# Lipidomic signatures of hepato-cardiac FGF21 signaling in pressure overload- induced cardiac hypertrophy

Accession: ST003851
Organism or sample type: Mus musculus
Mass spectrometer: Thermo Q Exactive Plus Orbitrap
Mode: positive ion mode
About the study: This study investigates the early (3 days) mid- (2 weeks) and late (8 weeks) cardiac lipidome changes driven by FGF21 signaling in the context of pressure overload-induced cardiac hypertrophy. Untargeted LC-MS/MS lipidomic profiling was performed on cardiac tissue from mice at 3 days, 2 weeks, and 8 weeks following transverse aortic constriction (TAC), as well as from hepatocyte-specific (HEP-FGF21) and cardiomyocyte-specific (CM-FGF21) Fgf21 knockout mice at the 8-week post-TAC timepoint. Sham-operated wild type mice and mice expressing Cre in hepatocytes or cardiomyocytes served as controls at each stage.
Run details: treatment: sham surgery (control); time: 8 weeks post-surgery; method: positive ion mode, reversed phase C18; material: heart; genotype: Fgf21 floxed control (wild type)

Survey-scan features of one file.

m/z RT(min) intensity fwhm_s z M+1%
163.087 3.16 4.3e5 71 - -
233.129 3.16 4.2e5 62 - -
661.494 3.16 4.2e5 32 - -
705.520 3.16 3.8e5 30 - -
262.203 3.16 3.7e5 13 - -
543.384 3.18 4.7e5 32 - -
265.166 3.18 4.3e5 62 - -
836.595 3.22 5.9e5 307 - -
262.199 3.22 5.0e5 148 - -
702.623 3.25 5.9e5 75 - -
285.334 3.25 5.2e5 156 - -
817.724 3.25 4.4e5 47 - -
157.097 3.25 4.3e5 49 - -
573.441 3.25 3.9e5 15 - -
197.184 3.25 3.8e5 37 - -
181.145 3.28 4.3e5 14 - -
283.238 3.31 4.5e5 115 - -
236.140 3.31 4.2e5 30 - -
222.168 3.34 7.9e5 17 - -
236.212 3.38 4.7e5 105 - -
280.238 3.38 4.3e5 30 - -
193.097 3.41 4.8e5 105 - -
257.150 3.41 3.5e5 11 - -
162.113 3.44 5.5e5 105 - -
275.187 3.46 4.2e5 67 - -
216.171 3.46 3.8e5 9 - -
221.201 3.53 4.0e5 13 - -
310.213 3.53 3.6e5 9 - -
331.249 3.56 4.2e5 58 - -
268.238 3.59 4.3e5 13 - -
256.166 3.63 3.8e5 34 - -
310.224 3.63 3.7e5 15 - -
170.137 3.66 4.7e5 111 - -
228.134 3.69 4.4e5 43 - -
543.384 3.69 4.3e5 34 - -
241.166 3.72 4.0e5 17 - -
880.622 3.72 3.7e5 36 - -
236.187 3.74 7.7e5 88 - -
162.112 3.74 6.0e5 17 - -
265.210 3.74 4.7e5 167 - -
682.655 3.74 3.8e5 24 - -
340.394 3.78 5.1e5 82 - -
186.128 3.81 4.2e5 86 - -
233.129 3.87 4.0e5 23 - -
320.245 3.91 5.5e5 269 - -
617.467 3.91 3.8e5 13 - -
283.202 3.94 4.9e5 175 - -
308.197 3.94 4.4e5 73 - -
189.103 3.94 3.9e5 19 - -
183.157 3.97 5.0e5 199 - -
228.150 3.97 4.5e5 45 - -
293.197 4.00 5.2e5 263 - -
181.145 4.00 4.1e5 60 - -
272.212 4.02 3.8e5 26 - -
279.182 4.06 4.4e5 60 - -
163.108 4.09 4.4e5 26 - -
268.238 4.09 4.3e5 21 - -
238.180 4.09 3.5e5 17 - -
152.126 4.12 4.7e5 160 - -
320.281 4.15 4.8e5 66 - -
256.191 4.15 4.3e5 92 - -
198.197 4.15 4.2e5 39 - -
202.180 4.15 4.0e5 15 - -
259.165 4.15 3.9e5 28 - -
285.237 4.19 5.3e5 244 - -
236.140 4.19 4.1e5 26 - -
214.191 4.22 3.5e5 10 - -
319.249 4.25 5.2e5 125 - -
265.166 4.25 4.2e5 22 - -
180.158 4.25 3.9e5 19 - -
543.383 4.31 4.1e5 19 - -
152.071 4.34 3.7e5 26 - -
178.108 4.37 4.9e5 195 - -
178.086 4.37 4.6e5 212 - -
224.187 4.37 4.5e5 82 - -
186.128 4.37 4.3e5 40 - -
272.212 4.37 3.8e5 13 - -
241.166 4.40 4.6e5 22 - -
221.201 4.40 4.4e5 37 - -
151.112 4.40 4.0e5 32 - -
661.494 4.40 4.0e5 15 - -
256.166 4.40 3.9e5 10 - -
233.129 4.43 4.2e5 32 - -
163.087 4.43 4.0e5 54 - -
298.212 4.47 3.8e5 17 - -
281.222 4.50 5.0e5 205 - -
307.213 4.50 4.4e5 34 - -
275.187 4.53 4.7e5 56 - -
304.202 4.53 4.3e5 133 - -
180.158 4.53 4.0e5 21 - -
202.180 4.56 4.6e5 15 - -
197.184 4.56 4.1e5 9 - -
262.203 4.56 3.8e5 17 - -
236.187 4.62 8.1e5 38 - -
253.210 4.62 5.4e5 271 - -
304.238 4.62 4.8e5 163 - -
321.254 4.65 5.0e5 73 - -
242.150 4.72 4.6e5 20 - -
252.182 4.75 4.7e5 17 - -
152.071 4.75 4.5e5 19 - -
259.165 4.75 4.4e5 26 - -
211.156 4.75 3.9e5 11 - -
826.537 4.78 8.6e5 9 - -
162.112 4.78 6.4e5 75 - -
212.148 4.78 5.1e5 141 - -
157.097 4.78 4.5e5 30 - -
295.260 4.78 3.6e5 22 - -
754.539 4.84 7.0e5 7 - -
321.276 4.84 4.9e5 222 - -
193.097 4.90 4.5e5 10 - -
236.212 5.03 4.0e5 19 - -
221.201 5.03 3.7e5 19 - -
236.186 5.06 6.7e5 21 - -
162.112 5.06 6.0e5 41 - -
265.166 5.06 4.0e5 14 - -
319.249 5.10 4.9e5 19 - -
293.245 5.12 4.8e5 180 - -
268.238 5.12 4.5e5 21 - -
285.181 5.15 4.2e5 36 - -
245.194 5.18 5.1e5 150 - -
275.187 5.18 4.7e5 45 - -
163.087 5.18 4.6e5 38 - -
331.249 5.22 4.2e5 49 - -
267.229 5.22 4.0e5 13 - -
816.720 5.25 6.5e5 38 - -
223.155 5.25 5.2e5 116 - -
317.234 5.25 4.4e5 47 - -
245.176 5.25 4.2e5 15 - -
283.238 5.31 4.4e5 105 - -
262.199 5.38 4.9e5 41 - -
747.517 5.43 5.6e5 11 - -
396.332 5.43 4.9e5 81 - -
307.202 5.43 4.6e5 28 - -
252.182 5.46 4.9e5 43 - -
187.123 5.46 4.6e5 49 - -
238.107 5.50 5.5e5 176 - -
216.150 5.50 5.3e5 51 - -
157.170 5.50 5.2e5 45 - -
293.197 5.50 4.6e5 24 - -
256.191 5.50 4.6e5 53 - -
267.229 5.50 4.3e5 15 - -
304.238 5.50 4.3e5 69 - -
320.281 5.50 4.1e5 26 - -
181.145 5.56 5.1e5 20 - -
557.399 5.56 5.0e5 22 - -
178.108 5.56 4.4e5 20 - -
152.071 5.56 4.1e5 21 - -
262.155 5.60 4.0e5 28 - -
178.086 5.60 4.0e5 22 - -
236.187 5.63 8.8e5 30 - -
162.112 5.63 5.8e5 21 - -
642.631 5.63 5.2e5 15 - -
281.222 5.63 4.9e5 74 - -
880.622 5.63 4.9e5 25 - -
321.254 5.63 4.8e5 22 - -
171.113 5.63 4.4e5 26 - -
236.212 5.63 4.3e5 17 - -
300.207 5.66 5.0e5 19 - -
268.238 5.66 4.6e5 15 - -
307.213 5.66 4.1e5 17 - -
309.217 5.69 4.7e5 57 - -
241.166 5.69 4.4e5 23 - -
322.213 5.72 5.5e5 286 - -
302.223 5.72 5.2e5 74 - -
293.186 5.72 5.1e5 316 - -
152.127 5.72 4.8e5 13 - -
245.194 5.72 4.5e5 11 - -
159.113 5.72 4.4e5 28 - -
252.179 5.72 4.1e5 11 - -
201.764 5.85 8.4e5 8 - -
1041.738 5.85 4.9e5 10 - -
1058.729 5.88 5.3e5 13 - -
686.629 5.88 4.1e5 13 - -
864.624 5.91 5.7e5 13 - -
1027.723 5.95 6.4e5 17 - -
385.274 5.95 6.3e5 8 - -
283.238 5.97 4.0e5 13 - -
746.513 6.00 9.8e5 11 - -
792.570 6.07 5.6e5 25 - -
283.213 6.07 5.6e5 27 - -
224.184 6.07 5.0e5 17 - -
290.186 6.07 4.7e5 44 - -
152.071 6.07 4.2e5 19 - -
162.112 6.10 5.7e5 29 - -
320.233 6.10 5.2e5 15 - -
320.245 6.13 5.1e5 15 - -
294.181 6.13 4.6e5 21 - -
155.154 6.13 4.4e5 14 - -
291.254 6.13 4.3e5 23 - -
262.155 6.13 4.2e5 16 - -
281.186 6.17 7.4e5 101 - -
321.276 6.17 5.4e5 44 - -
216.150 6.17 5.3e5 37 - -
285.334 6.17 5.0e5 31 - -
237.123 6.17 4.5e5 42 - -
228.150 6.17 4.5e5 17 - -
271.165 6.17 4.4e5 17 - -
283.202 6.17 4.4e5 14 - -
280.166 6.17 4.3e5 18 - -
321.254 6.17 4.0e5 10 - -
800.726 6.20 9.9e5 52 1 57
163.087 6.20 5.2e5 18 - -
289.202 6.20 5.1e5 33 - -
304.202 6.20 4.8e5 24 - -
685.625 6.29 8.9e5 71 - -
840.624 6.29 6.6e5 10 - -
760.530 6.33 1.0e6 8 - -
804.553 6.36 7.4e5 12 - -
159.121 6.39 4.0e5 15 - -
742.576 6.43 9.9e5 16 - -
812.522 6.43 7.8e5 8 - -
162.112 6.46 4.4e5 21 - -
162.112 6.55 4.1e5 11 - -
256.191 6.62 4.5e5 23 - -
183.157 6.62 3.5e5 21 - -
285.334 6.65 4.3e5 19 - -
183.121 6.68 5.2e5 66 - -
245.194 6.68 4.8e5 50 - -
213.168 6.71 5.1e5 42 - -
243.186 6.71 4.2e5 29 - -
850.561 6.75 8.6e5 10 - -
909.635 6.75 7.8e5 11 - -
253.210 6.75 4.5e5 21 - -
788.545 6.84 9.4e5 13 - -
209.176 6.84 5.1e5 7 - -
880.621 6.84 4.9e5 27 - -
187.123 6.84 4.7e5 59 - -
291.207 6.84 4.4e5 15 - -
814.573 6.87 9.1e5 7 - -
604.539 6.87 8.0e5 20 - -
185.173 6.87 6.4e5 138 - -
396.332 6.87 5.3e5 78 - -
322.213 6.87 4.9e5 36 - -
293.245 6.87 4.8e5 38 - -
275.187 6.87 4.3e5 28 - -
289.202 6.90 5.4e5 63 - -
162.112 6.90 5.1e5 40 - -
171.113 6.90 4.2e5 40 - -
224.184 6.93 5.5e5 76 - -
176.128 6.97 9.8e5 105 - -
836.611 6.97 7.3e5 8 - -
180.113 6.97 5.0e5 97 - -
276.171 7.00 6.0e5 115 - -
300.207 7.00 4.7e5 71 - -
702.624 7.00 4.5e5 10 - -
155.155 7.03 5.7e5 69 - -
218.154 7.03 4.7e5 46 - -
800.725 7.06 6.0e5 25 - -
194.137 7.06 5.4e5 74 - -
269.176 7.06 5.0e5 421 - -
200.140 7.10 8.5e5 53 - -
692.560 7.10 6.1e5 7 - -
268.166 7.12 7.2e5 78 - -
266.198 7.12 6.9e5 105 - -
277.155 7.12 5.2e5 30 - -
293.197 7.12 4.8e5 15 - -
347.292 7.15 7.3e5 80 - -
294.181 7.15 5.7e5 36 - -
249.179 7.15 5.7e5 92 - -
817.724 7.15 5.6e5 17 - -
283.213 7.15 5.5e5 68 - -
200.184 7.15 5.3e5 69 - -
322.213 7.15 5.2e5 25 - -
277.227 7.18 9.4e5 103 - -
230.150 7.18 7.9e5 61 - -
320.245 7.18 5.2e5 53 - -
307.213 7.18 4.6e5 49 - -
206.129 7.22 1.0e6 63 - -
264.171 7.22 9.8e5 103 - -
250.211 7.22 6.0e5 97 - -
207.169 7.22 5.5e5 80 - -
319.249 7.22 5.1e5 25 - -
302.223 7.22 5.0e5 55 - -
285.335 7.22 4.9e5 71 - -
213.124 7.22 4.6e5 30 - -
633.525 7.25 9.5e5 8 - -
816.720 7.25 9.3e5 51 - -
261.160 7.25 8.5e5 99 - -
236.187 7.25 8.5e5 70 - -
292.300 7.25 7.7e5 8 - -
209.176 7.25 5.6e5 30 - -
225.123 7.25 5.4e5 62 - -
340.394 7.25 5.0e5 190 - -
258.181 7.28 9.1e5 57 - -
162.113 7.28 5.9e5 25 - -
170.165 7.31 5.7e5 140 - -
317.234 7.31 4.8e5 29 - -
218.154 7.31 4.7e5 29 - -
307.249 7.31 4.5e5 19 - -
282.218 7.31 4.4e5 15 - -
296.197 7.35 9.3e5 103 - -
290.186 7.35 5.2e5 51 - -
321.254 7.35 5.0e5 20 - -
291.254 7.35 4.7e5 76 - -
209.184 7.35 4.7e5 26 - -
281.222 7.35 4.5e5 21 - -
275.212 7.38 5.9e5 107 - -
253.239 7.38 5.8e5 60 - -
194.137 7.38 5.6e5 48 - -
216.150 7.38 5.5e5 51 - -
280.166 7.38 5.2e5 63 - -
161.116 7.38 5.0e5 113 - -
252.182 7.38 4.9e5 30 - -
283.202 7.38 4.5e5 27 - -
197.202 7.38 4.3e5 11 - -
229.191 7.41 9.9e5 103 - -
247.192 7.41 9.3e5 78 - -
266.139 7.41 5.7e5 103 - -
243.186 7.41 5.1e5 22 - -
309.217 7.41 4.8e5 47 - -
573.441 7.41 4.2e5 9 - -
255.182 7.44 5.8e5 59 - -
261.215 7.44 5.6e5 146 - -
294.181 7.44 5.4e5 11 - -
187.123 7.44 5.0e5 64 - -
238.107 7.44 4.7e5 50 - -
304.238 7.44 4.5e5 17 - -
180.158 7.44 4.0e5 15 - -
277.210 7.47 8.8e5 99 - -
201.124 7.47 6.8e5 97 - -
265.155 7.47 5.2e5 97 - -
244.202 7.47 5.1e5 67 - -
212.148 7.47 4.6e5 19 - -
320.233 7.50 5.6e5 95 - -
268.238 7.50 4.6e5 13 - -
271.202 7.53 5.9e5 74 - -
792.571 7.53 5.3e5 11 - -
283.238 7.53 5.0e5 27 - -
385.274 7.60 6.7e5 12 - -
208.771 7.66 6.9e5 8 - -
166.063 7.73 4.4e5 8 - -
768.556 7.76 6.4e5 10 - -
1061.766 7.76 5.7e5 16 - -
892.656 7.76 5.2e5 18 - -
1055.756 7.76 4.7e5 14 - -
162.112 7.80 3.5e5 14 - -
780.556 7.83 9.5e5 8 - -
253.227 7.83 5.0e5 27 - -
788.763 7.86 9.6e5 10 - -
250.155 7.86 4.5e5 37 - -
266.139 7.89 5.6e5 63 - -
256.191 7.89 4.6e5 43 - -
304.238 7.89 4.5e5 39 - -
208.153 7.89 4.1e5 9 - -
152.071 7.89 4.0e5 20 - -
236.187 7.93 7.5e5 27 - -
275.212 7.93 4.8e5 23 - -
245.194 7.93 4.5e5 58 - -
197.202 7.93 4.4e5 13 - -
253.239 7.93 4.4e5 21 - -
209.184 7.93 4.3e5 23 - -
302.223 7.93 4.2e5 13 - -
285.237 7.93 4.0e5 25 - -
320.281 7.93 3.9e5 19 - -
294.265 7.96 5.4e5 25 - -
259.192 7.96 4.5e5 17 - -
244.202 7.96 4.0e5 17 - -
340.394 7.96 3.9e5 27 - -
705.521 7.96 3.8e5 21 - -
1494.150 7.99 8.5e5 9 1 74
281.222 7.99 4.9e5 54 - -
798.542 8.02 4.6e5 7 - -
180.113 8.02 4.1e5 27 - -
170.137 8.02 3.9e5 10 - -
822.602 8.05 1.0e6 15 - -
162.112 8.05 5.2e5 41 - -
309.228 8.05 4.3e5 23 - -
322.213 8.05 4.2e5 29 - -
291.254 8.05 4.1e5 17 - -
798.602 8.08 6.0e5 10 - -
242.206 8.08 5.6e5 25 - -
207.169 8.08 5.3e5 23 - -
396.332 8.08 5.3e5 29 - -
981.741 8.08 5.3e5 10 - -
706.576 8.08 4.5e5 10 - -
820.587 8.12 9.9e5 12 - -
185.201 8.12 5.6e5 111 - -
1012.745 8.12 4.3e5 8 - -
294.181 8.12 3.8e5 10 - -
269.176 8.15 5.0e5 29 - -
783.639 8.18 9.9e5 13 1 58
780.591 8.18 6.9e5 12 - -
814.536 8.21 8.2e5 27 - -
806.608 8.21 6.9e5 8 - -
795.609 8.25 8.4e5 16 - -
354.279 8.25 5.4e5 10 - -
982.701 8.25 4.8e5 8 - -
778.578 8.28 6.2e5 10 - -
685.625 8.31 5.9e5 14 - -
770.607 8.34 4.8e5 15 - -
162.112 8.41 5.5e5 17 - -
832.584 8.44 8.9e5 15 - -
862.633 8.44 5.9e5 11 - -
321.276 8.44 4.7e5 25 - -
243.186 8.44 4.4e5 53 - -
256.191 8.44 4.4e5 31 - -
815.539 8.44 4.2e5 21 - -
858.600 8.47 6.2e5 8 - -
638.609 8.51 6.5e5 76 - -
237.124 8.51 5.4e5 115 - -
